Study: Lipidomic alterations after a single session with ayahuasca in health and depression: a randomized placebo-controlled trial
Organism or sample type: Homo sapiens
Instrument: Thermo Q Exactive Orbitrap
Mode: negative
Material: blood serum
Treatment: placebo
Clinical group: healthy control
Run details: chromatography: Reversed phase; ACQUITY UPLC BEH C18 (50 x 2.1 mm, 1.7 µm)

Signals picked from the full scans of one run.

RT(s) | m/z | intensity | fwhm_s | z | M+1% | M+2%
108 | 178.095 | 1.1e5 | 27 | - | - | -
109 | 357.974 | 7.6e4 | 51 | - | - | -
110 | 130.992 | 9.1e4 | 41 | - | - | -
110 | 470.828 | 7.3e4 | 13 | - | - | -
111 | 348.875 | 1.8e5 | 22 | - | - | -
112 | 141.011 | 4.3e5 | 18 | - | - | -
112 | 881.213 | 7.5e4 | 8 | - | - | -
112 | 111.020 | 7.2e4 | 98 | - | - | -
113 | 144.028 | 2.6e5 | 28 | - | - | -
113 | 141.063 | 1.1e5 | 3 | - | - | -
113 | 139.007 | 9.7e4 | 67 | - | - | -
114 | 301.217 | 2.0e5 | 6 | 1 | 24 | -
114 | 194.940 | 1.6e5 | 12 | - | - | -
114 | 181.009 | 1.5e5 | 7 | - | - | -
114 | 327.181 | 7.8e4 | 31 | - | - | -
114 | 101.981 | 7.0e4 | 7 | - | - | -
114 | 416.884 | 7.0e4 | 23 | - | - | -
114 | 148.970 | 3.4e5 | 217 | - | - | -
114 | 143.991 | 3.1e5 | 10 | - | - | -
114 | 291.008 | 2.6e5 | 6 | - | - | -
114 | 478.934 | 2.2e5 | 7 | - | - | -
114 | 373.010 | 1.8e5 | 6 | - | - | -
114 | 496.890 | 1.4e5 | 10 | - | - | -
114 | 282.948 | 1.4e5 | 7 | - | - | -
114 | 551.032 | 9.1e4 | 3 | - | - | -
114 | 500.970 | 8.4e4 | 4 | - | - | -
114 | 374.920 | 7.5e4 | 5 | - | - | -
114 | 358.892 | 7.1e4 | 7 | - | - | -
114 | 113.024 | 7.0e4 | 17 | - | - | -
115 | 414.887 | 4.5e5 | 92 | - | - | -
115 | 276.943 | 4.1e5 | 10 | - | - | -
115 | 358.946 | 3.8e5 | 6 | - | - | -
115 | 381.009 | 3.5e5 | 10 | - | - | -
115 | 197.963 | 3.3e5 | 7 | - | - | -
115 | 418.913 | 3.2e5 | 7 | - | - | -
115 | 469.029 | 2.9e5 | 4 | - | - | -
115 | 144.028 | 2.8e5 | 8 | - | - | -
115 | 418.967 | 2.5e5 | 7 | - | - | -
115 | 209.004 | 2.3e5 | 7 | - | - | -
115 | 230.028 | 2.1e5 | 7 | - | - | -
115 | 127.996 | 1.8e5 | 13 | - | - | -
115 | 440.949 | 1.7e5 | 5 | - | - | -
115 | 345.015 | 1.6e5 | 4 | - | - | -
115 | 403.000 | 1.6e5 | 5 | - | - | -
115 | 556.857 | 1.4e5 | 11 | 1 | 36 | -
115 | 500.916 | 1.3e5 | 6 | - | - | -
115 | 463.012 | 1.2e5 | 6 | - | - | -
115 | 174.002 | 8.5e4 | 4 | - | - | -
115 | 327.000 | 7.7e4 | 22 | - | - | -
115 | 494.908 | 6.9e4 | 7 | - | - | -
115 | 434.886 | 6.9e4 | 15 | - | - | -
116 | 146.971 | 1.5e5 | 10 | - | - | -
116 | 263.013 | 1.3e5 | 6 | - | - | -
116 | 314.982 | 1.2e5 | 18 | - | - | -
116 | 474.908 | 8.1e4 | 13 | - | - | -
116 | 456.843 | 7.4e4 | 24 | - | - | -
116 | 301.078 | 7.4e4 | 21 | - | - | -
116 | 382.915 | 6.9e4 | 13 | - | - | -
116 | 301.129 | 7.3e4 | 25 | - | - | -
117 | 147.014 | 9.0e4 | 55 | - | - | -
119 | 140.973 | 1.8e5 | 12 | - | - | -
119 | 231.175 | 1.0e5 | 5 | - | - | -
119 | 452.294 | 8.2e4 | 5 | - | - | -
119 | 146.919 | 7.1e4 | 16 | - | - | -
120 | 357.974 | 7.2e4 | 21 | - | - | -
121 | 146.960 | 1.5e5 | 29 | - | - | -
122 | 175.954 | 7.9e4 | 24 | - | - | -
123 | 247.170 | 1.6e5 | 5 | - | - | -
123 | 172.950 | 9.4e4 | 18 | - | - | -
123 | 139.023 | 7.1e4 | 16 | - | - | -
123 | 154.995 | 6.9e4 | 104 | - | - | -
124 | 435.861 | 1.3e5 | 77 | - | - | -
124 | 359.220 | 7.7e4 | 5 | - | - | -
124 | 284.990 | 7.6e4 | 46 | - | - | -
127 | 169.936 | 7.0e4 | 31 | - | - | -
128 | 172.966 | 1.0e5 | 20 | - | - | -
128 | 299.202 | 9.2e4 | 5 | - | - | -
128 | 194.906 | 7.5e4 | 74 | - | - | -
128 | 131.035 | 6.9e4 | 73 | - | - | -
129 | 309.205 | 2.1e5 | 6 | - | - | -
129 | 172.951 | 8.8e4 | 14 | - | - | -
130 | 323.190 | 1.3e5 | 6 | - | - | -
131 | 257.103 | 7.1e4 | 26 | - | - | -
132 | 141.062 | 1.6e5 | 17 | - | - | -
132 | 229.144 | 7.4e4 | 76 | - | - | -
132 | 452.294 | 7.2e4 | 13 | - | - | -
132 | 230.935 | 6.9e4 | 9 | - | - | -
133 | 409.236 | 9.3e4 | 7 | - | - | -
134 | 334.993 | 1.0e5 | 78 | - | - | -
136 | 271.119 | 7.0e4 | 22 | - | - | -
136 | 146.960 | 1.4e5 | 13 | - | - | -
139 | 373.186 | 8.8e4 | 18 | - | - | -
140 | 172.950 | 9.3e4 | 11 | - | - | -
141 | 231.087 | 7.3e4 | 89 | - | - | -
142 | 141.063 | 1.2e5 | 2 | - | - | -
142 | 175.097 | 7.9e4 | 115 | - | - | -
142 | 357.192 | 7.3e4 | 37 | - | - | -
143 | 146.960 | 1.4e5 | 19 | - | - | -
143 | 144.028 | 1.2e5 | 40 | - | - | -
143 | 146.918 | 7.3e4 | 66 | - | - | -
144 | 125.900 | 9.4e4 | 10 | - | - | -
145 | 307.122 | 1.4e5 | 4 | - | - | -
145 | 519.280 | 8.0e4 | 27 | - | - | -
145 | 415.234 | 7.6e4 | 23 | - | - | -
145 | 335.220 | 1.3e5 | 6 | - | - | -
146 | 349.205 | 1.1e5 | 6 | - | - | -
146 | 172.950 | 9.0e4 | 6 | - | - | -
146 | 117.019 | 7.5e4 | 30 | - | - | -
146 | 255.124 | 7.3e4 | 55 | - | - | -
147 | 141.011 | 3.1e5 | 18 | - | - | -
147 | 186.158 | 7.4e4 | 19 | - | - | -
148 | 628.746 | 7.6e4 | 54 | - | - | -
149 | 140.972 | 1.5e5 | 41 | - | - | -
149 | 146.961 | 8.9e4 | 8 | - | - | -
153 | 470.828 | 8.8e4 | 49 | - | - | -
153 | 275.971 | 8.6e4 | 32 | - | - | -
153 | 452.294 | 8.3e4 | 45 | - | - | -
153 | 392.851 | 7.6e4 | 56 | - | - | -
153 | 357.974 | 7.1e4 | 19 | - | - | -
154 | 227.129 | 8.9e4 | 7 | - | - | -
154 | 284.991 | 7.5e4 | 15 | - | - | -
155 | 257.103 | 7.0e4 | 36 | - | - | -
156 | 654.808 | 1.1e5 | 72 | - | - | -
156 | 397.931 | 7.0e4 | 16 | - | - | -
157 | 385.236 | 1.1e5 | 6 | - | - | -
158 | 183.005 | 1.0e5 | 47 | - | - | -
158 | 352.857 | 8.9e4 | 62 | - | - | -
158 | 171.066 | 7.1e4 | 77 | - | - | -
159 | 217.108 | 8.5e4 | 53 | - | - | -
159 | 123.056 | 7.4e4 | 29 | - | - | -
159 | 139.023 | 7.6e4 | 55 | - | - | -
159 | 345.155 | 7.3e4 | 18 | - | - | -
160 | 125.900 | 1.1e5 | 23 | - | - | -
160 | 436.858 | 9.1e4 | 94 | - | - | -
160 | 212.928 | 7.1e4 | 22 | - | - | -
161 | 508.813 | 1.7e5 | 63 | - | - | -
161 | 243.160 | 7.9e4 | 65 | - | - | -
161 | 394.903 | 7.3e4 | 37 | - | - | -
161 | 294.942 | 8.4e4 | 43 | - | - | -
162 | 417.322 | 7.1e4 | 59 | - | - | -
164 | 141.012 | 2.9e5 | 20 | - | - | -
166 | 172.950 | 9.2e4 | 80 | - | - | -
166 | 431.301 | 8.1e4 | 12 | - | - | -
166 | 297.008 | 7.1e4 | 8 | - | - | -
167 | 146.961 | 1.1e5 | 4 | - | - | -
170 | 412.824 | 7.3e4 | 28 | - | - | -
170 | 352.949 | 1.4e5 | 78 | - | - | -
170 | 494.828 | 1.3e5 | 41 | - | - | -
171 | 129.019 | 1.2e5 | 36 | - | - | -
171 | 573.805 | 8.0e4 | 33 | - | - | -
173 | 430.835 | 2.2e5 | 79 | - | - | -
173 | 286.951 | 7.7e4 | 56 | - | - | -
173 | 572.805 | 1.7e5 | 66 | - | - | -
173 | 512.838 | 1.6e5 | 30 | - | - | -
173 | 452.873 | 9.7e4 | 65 | - | - | -
174 | 141.011 | 2.9e5 | 51 | - | - | -
174 | 294.888 | 2.9e5 | 95 | - | - | -
174 | 534.820 | 1.2e5 | 24 | - | - | -
175 | 372.865 | 1.9e5 | 81 | - | - | -
175 | 146.960 | 1.5e5 | 17 | - | - | -
175 | 453.198 | 8.2e4 | 6 | - | - | -
175 | 258.916 | 7.3e4 | 24 | - | - | -
176 | 141.012 | 2.3e5 | 29 | - | - | -
176 | 350.850 | 7.6e4 | 43 | - | - | -
176 | 493.339 | 7.4e4 | 66 | - | - | -
176 | 125.900 | 7.1e4 | 10 | - | - | -
176 | 443.240 | 9.0e4 | 5 | - | - | -
176 | 235.921 | 8.6e4 | 107 | - | - | -
177 | 467.312 | 2.3e5 | 13 | - | - | -
178 | 136.936 | 8.7e4 | 50 | - | - | -
178 | 274.879 | 8.6e4 | 114 | - | - | -
179 | 165.019 | 8.5e4 | 80 | - | - | -
179 | 311.902 | 4.3e5 | 148 | - | - | -
181 | 351.221 | 7.9e4 | 27 | - | - | -
181 | 141.026 | 7.2e4 | 31 | - | - | -
182 | 293.945 | 1.2e5 | 65 | - | - | -
182 | 543.284 | 9.9e4 | 83 | - | - | -
183 | 524.278 | 1.6e5 | 6 | - | - | -
185 | 343.176 | 7.2e4 | 17 | - | - | -
186 | 329.249 | 2.9e5 | 10 | 1 | 24 | -
186 | 550.769 | 9.5e4 | 58 | - | - | -
187 | 448.846 | 1.2e5 | 72 | - | - | -
187 | 339.290 | 8.3e4 | 90 | - | - | -
187 | 147.970 | 7.0e4 | 47 | - | - | -
187 | 125.900 | 1.0e5 | 24 | - | - | -
187 | 271.119 | 9.1e4 | 58 | - | - | -
188 | 347.171 | 2.0e5 | 7 | - | - | -
188 | 396.146 | 9.0e4 | 26 | - | - | -
188 | 249.150 | 8.7e4 | 69 | - | - | -
188 | 339.140 | 7.9e4 | 4 | - | - | -
189 | 348.275 | 2.2e5 | 22 | - | - | -
189 | 337.143 | 2.0e5 | 5 | - | - | -
189 | 329.160 | 7.4e4 | 86 | - | - | -
190 | 364.187 | 8.4e4 | 4 | - | - | -
190 | 275.971 | 7.5e4 | 10 | - | - | -
190 | 213.113 | 7.3e4 | 23 | - | - | -
190 | 231.943 | 8.2e4 | 29 | - | - | -
190 | 122.025 | 7.1e4 | 20 | - | - | -
191 | 410.162 | 7.0e4 | 36 | - | - | -
193 | 146.960 | 1.6e5 | 13 | - | - | -
193 | 173.045 | 8.5e4 | 124 | - | - | -
193 | 248.080 | 1.4e5 | 21 | - | - | -
194 | 500.278 | 1.9e5 | 6 | - | - | -
195 | 364.928 | 1.2e5 | 37 | - | - | -
195 | 259.119 | 7.9e4 | 72 | - | - | -
195 | 654.808 | 7.1e4 | 10 | - | - | -
196 | 365.888 | 1.7e5 | 72 | - | - | -
196 | 355.011 | 9.4e4 | 29 | - | - | -
196 | 217.020 | 8.2e4 | 5 | - | - | -
197 | 267.233 | 2.4e5 | 7 | - | - | -
197 | 538.998 | 2.0e5 | 38 | - | - | -
197 | 412.895 | 1.9e5 | 10 | - | - | -
197 | 470.280 | 1.3e5 | 38 | - | - | -
197 | 406.936 | 1.1e5 | 15 | - | - | -
197 | 318.037 | 8.4e4 | 8 | - | - | -
197 | 145.087 | 7.3e4 | 21 | - | - | -
198 | 428.915 | 1.3e5 | 29 | - | - | -
198 | 206.980 | 1.0e5 | 13 | - | - | -
198 | 396.146 | 8.7e4 | 10 | - | - | -
198 | 492.962 | 7.3e4 | 24 | - | - | -
198 | 426.853 | 7.0e4 | 10 | - | - | -
199 | 216.915 | 1.4e5 | 7 | - | - | -
199 | 328.959 | 3.2e5 | 209 | - | - | -
199 | 450.881 | 9.0e4 | 12 | - | - | -
199 | 472.917 | 7.8e4 | 18 | - | - | -
199 | 117.056 | 7.0e4 | 9 | - | - | -
201 | 167.071 | 8.9e4 | 8 | - | - | -
202 | 256.919 | 1.6e5 | 175 | - | - | -
202 | 122.033 | 9.3e4 | 48 | - | - | -
202 | 209.004 | 7.5e4 | 13 | - | - | -
202 | 225.113 | 7.5e4 | 4 | - | - | -
203 | 216.994 | 3.7e5 | 33 | - | - | -
203 | 216.919 | 2.0e5 | 20 | - | - | -
203 | 140.973 | 1.4e5 | 31 | - | - | -
203 | 149.061 | 8.6e4 | 115 | - | - | -
204 | 330.947 | 1.6e5 | 35 | - | - | -
204 | 378.985 | 1.4e5 | 21 | - | - | -
204 | 358.951 | 1.1e5 | 15 | - | - | -
204 | 274.962 | 1.0e5 | 37 | - | - | -
204 | 442.020 | 8.2e4 | 22 | - | - | -
204 | 255.124 | 8.0e4 | 18 | - | - | -
204 | 231.087 | 7.5e4 | 49 | - | - | -
204 | 366.886 | 3.6e5 | 151 | - | - | -
204 | 217.017 | 1.9e5 | 26 | - | - | -
204 | 302.999 | 1.5e5 | 25 | - | - | -
204 | 125.900 | 1.1e5 | 11 | - | - | -
204 | 477.986 | 9.2e4 | 23 | - | - | -
204 | 111.020 | 7.6e4 | 18 | - | - | -
205 | 433.955 | 1.8e5 | 99 | - | - | -
205 | 169.936 | 7.6e4 | 4 | - | - | -
205 | 217.024 | 7.5e4 | 9 | - | - | -
206 | 256.946 | 4.4e5 | 25 | - | - | -
206 | 255.949 | 3.9e5 | 26 | - | - | -
206 | 373.897 | 3.5e5 | 113 | - | - | -
206 | 309.032 | 1.1e5 | 29 | - | - | -
207 | 343.037 | 3.5e5 | 12 | 1 | 27 | 31
207 | 501.026 | 1.2e5 | 20 | - | - | -
207 | 537.347 | 1.1e5 | 45 | - | - | -
207 | 216.986 | 1.0e5 | 12 | - | - | -
207 | 392.893 | 9.6e4 | 42 | - | - | -
207 | 401.999 | 8.6e4 | 7 | - | - | -
207 | 194.982 | 8.5e4 | 33 | - | - | -
207 | 189.979 | 7.8e4 | 19 | - | - | -
207 | 441.018 | 3.7e5 | 18 | - | - | -
207 | 379.004 | 3.5e5 | 15 | 1 | 36 | -
207 | 174.992 | 3.5e5 | 48 | - | - | -
207 | 360.977 | 3.2e5 | 48 | - | - | -
207 | 476.984 | 2.5e5 | 20 | - | - | -
207 | 330.893 | 2.4e5 | 58 | - | - | -
207 | 365.031 | 2.3e5 | 20 | - | - | -
207 | 344.999 | 2.3e5 | 16 | - | - | -
207 | 314.980 | 2.2e5 | 54 | - | - | -
207 | 217.089 | 2.0e5 | 36 | - | - | -
207 | 216.989 | 1.9e5 | 64 | - | - | -
207 | 408.870 | 1.8e5 | 54 | - | - | -
207 | 614.984 | 1.6e5 | 26 | - | - | -
207 | 476.278 | 1.6e5 | 7 | - | - | -
207 | 434.932 | 1.4e5 | 32 | - | - | -
207 | 188.010 | 1.3e5 | 12 | - | - | -
207 | 396.982 | 1.3e5 | 36 | - | - | -
207 | 320.992 | 8.1e4 | 6 | - | - | -
207 | 401.218 | 7.7e4 | 35 | - | - | -
207 | 410.162 | 7.6e4 | 13 | - | - | -
207 | 349.875 | 7.5e4 | 17 | - | - | -
208 | 287.911 | 4.1e5 | 171 | - | - | -
208 | 336.952 | 1.8e5 | 24 | - | - | -
208 | 188.035 | 1.6e5 | 7 | - | - | -
208 | 222.976 | 1.3e5 | 29 | - | - | -
208 | 159.015 | 1.2e5 | 19 | - | - | -
208 | 178.978 | 1.1e5 | 16 | - | - | -
208 | 395.983 | 1.1e5 | 19 | - | - | -
208 | 345.156 | 8.6e4 | 7 | - | - | -
208 | 599.007 | 8.3e4 | 12 | - | - | -
208 | 136.017 | 7.6e4 | 24 | - | - | -
209 | 517.004 | 2.2e5 | 12 | - | - | -
209 | 264.946 | 1.9e5 | 64 | - | - | -
209 | 157.036 | 1.4e5 | 21 | - | - | -
209 | 279.039 | 1.1e5 | 12 | - | - | -
209 | 361.187 | 1.0e5 | 6 | - | - | -
209 | 223.798 | 7.8e4 | 6 | - | - | -
210 | 375.996 | 3.8e5 | 31 | - | - | -
210 | 318.995 | 3.7e5 | 34 | - | - | -
210 | 532.981 | 1.9e5 | 22 | - | - | -
210 | 201.035 | 1.6e5 | 10 | - | - | -
210 | 221.999 | 1.3e5 | 32 | - | - | -
210 | 412.950 | 1.1e5 | 83 | - | - | -
210 | 316.912 | 1.0e5 | 15 | - | - | -
210 | 184.010 | 8.2e4 | 11 | - | - | -
210 | 427.002 | 7.5e4 | 10 | - | - | -
210 | 400.998 | 2.7e5 | 33 | - | - | -
210 | 568.948 | 1.2e5 | 17 | - | - | -
210 | 211.931 | 1.1e5 | 23 | - | - | -
210 | 238.996 | 9.4e4 | 24 | - | - | -
210 | 418.954 | 8.8e4 | 14 | - | - | -
210 | 493.338 | 7.4e4 | 4 | - | - | -
211 | 394.981 | 4.0e5 | 23 | - | - | -
211 | 203.983 | 2.4e5 | 42 | - | - | -
211 | 203.991 | 1.9e5 | 45 | - | - | -
211 | 444.864 | 1.2e5 | 80 | - | - | -
211 | 490.873 | 1.1e5 | 49 | - | - | -
211 | 300.081 | 9.9e4 | 39 | - | - | -
211 | 376.944 | 9.5e4 | 12 | - | - | -
211 | 188.005 | 9.1e4 | 27 | - | - | -
211 | 251.148 | 8.4e4 | 6 | - | - | -
211 | 412.937 | 7.8e4 | 14 | - | - | -
212 | 314.916 | 2.7e5 | 26 | 1 | 36 | -
212 | 176.981 | 1.8e5 | 17 | - | - | -
212 | 224.993 | 1.5e5 | 40 | - | - | -
212 | 140.973 | 1.4e5 | 10 | - | - | -
212 | 118.041 | 8.9e4 | 19 | - | - | -
212 | 387.202 | 7.0e4 | 13 | - | - | -
212 | 217.012 | 4.0e5 | 44 | - | - | -
212 | 390.914 | 2.2e5 | 66 | - | - | -
212 | 189.007 | 1.7e5 | 18 | - | - | -
212 | 270.898 | 1.5e5 | 74 | - | - | -
212 | 201.033 | 1.3e5 | 4 | - | - | -
212 | 347.878 | 1.2e5 | 43 | - | - | -
212 | 414.929 | 7.5e4 | 5 | - | - | -
212 | 271.228 | 7.4e4 | 18 | - | - | -
213 | 219.977 | 2.5e5 | 45 | - | - | -
213 | 217.087 | 1.7e5 | 17 | - | - | -
213 | 468.836 | 9.8e4 | 29 | - | - | -
213 | 331.176 | 8.7e4 | 16 | - | - | -
213 | 230.934 | 8.3e4 | 41 | - | - | -
213 | 511.932 | 7.2e4 | 6 | - | - | -
213 | 271.925 | 7.1e4 | 23 | - | - | -
213 | 111.020 | 7.0e4 | 18 | - | - | -
214 | 334.897 | 3.6e5 | 109 | - | - | -
214 | 188.898 | 2.5e5 | 216 | - | - | -
214 | 442.866 | 1.9e5 | 115 | - | - | -
214 | 269.013 | 1.9e5 | 19 | - | - | -
214 | 219.999 | 1.1e5 | 34 | - | - | -
215 | 268.901 | 2.9e5 | 327 | - | - | -
215 | 253.145 | 7.3e4 | 6 | - | - | -
215 | 114.936 | 7.2e4 | 9 | - | - | -
215 | 193.087 | 7.2e4 | 18 | - | - | -
215 | 305.248 | 3.3e5 | 7 | 1 | 27 | -
215 | 295.920 | 2.4e5 | 146 | - | - | -
215 | 412.874 | 1.6e5 | 57 | - | - | -
215 | 125.900 | 1.5e5 | 25 | - | - | -
215 | 402.996 | 7.4e4 | 9 | - | - | -
215 | 229.108 | 7.3e4 | 9 | - | - | -
216 | 141.063 | 1.2e5 | 18 | - | - | -
216 | 194.940 | 8.6e4 | 31 | - | - | -
216 | 167.071 | 7.0e4 | 15 | - | - | -
217 | 289.909 | 2.1e5 | 89 | - | - | -
217 | 194.928 | 1.4e5 | 7 | - | - | -
217 | 265.148 | 1.0e5 | 43 | - | - | -
217 | 256.958 | 8.5e4 | 19 | - | - | -
217 | 494.827 | 8.3e4 | 7 | - | - | -
217 | 241.181 | 8.2e4 | 21 | - | - | -
217 | 452.874 | 7.9e4 | 16 | - | - | -
218 | 416.974 | 7.0e4 | 7 | - | - | -
218 | 146.960 | 1.4e5 | 14 | - | - | -
218 | 550.839 | 9.4e4 | 48 | - | - | -
218 | 357.192 | 8.0e4 | 26 | - | - | -
218 | 206.980 | 7.3e4 | 22 | - | - | -
218 | 227.093 | 7.1e4 | 8 | - | - | -
219 | 426.852 | 8.3e4 | 21 | - | - | -
219 | 146.918 | 7.6e4 | 18 | - | - | -
220 | 225.149 | 8.6e4 | 6 | - | - | -
220 | 334.993 | 8.4e4 | 5 | - | - | -
220 | 329.160 | 7.7e4 | 10 | - | - | -
220 | 417.322 | 7.5e4 | 21 | - | - | -
221 | 529.852 | 7.9e4 | 5 | - | - | -
221 | 216.916 | 1.4e5 | 10 | - | - | -
221 | 367.886 | 8.5e4 | 83 | - | - | -
221 | 314.873 | 8.2e4 | 7 | - | - | -
221 | 272.923 | 7.9e4 | 36 | - | - | -
222 | 359.171 | 8.4e4 | 21 | - | - | -
222 | 127.076 | 8.4e4 | 33 | - | - | -
223 | 467.312 | 2.2e5 | 3 | - | - | -
223 | 140.974 | 8.6e4 | 6 | - | - | -
223 | 251.148 | 7.7e4 | 4 | - | - | -
223 | 451.875 | 1.5e5 | 49 | - | - | -
223 | 146.960 | 1.4e5 | 7 | - | - | -
223 | 212.928 | 9.6e4 | 23 | - | - | -
223 | 414.872 | 8.8e4 | 34 | - | - | -
223 | 357.974 | 8.1e4 | 12 | - | - | -
224 | 290.906 | 1.2e5 | 90 | - | - | -
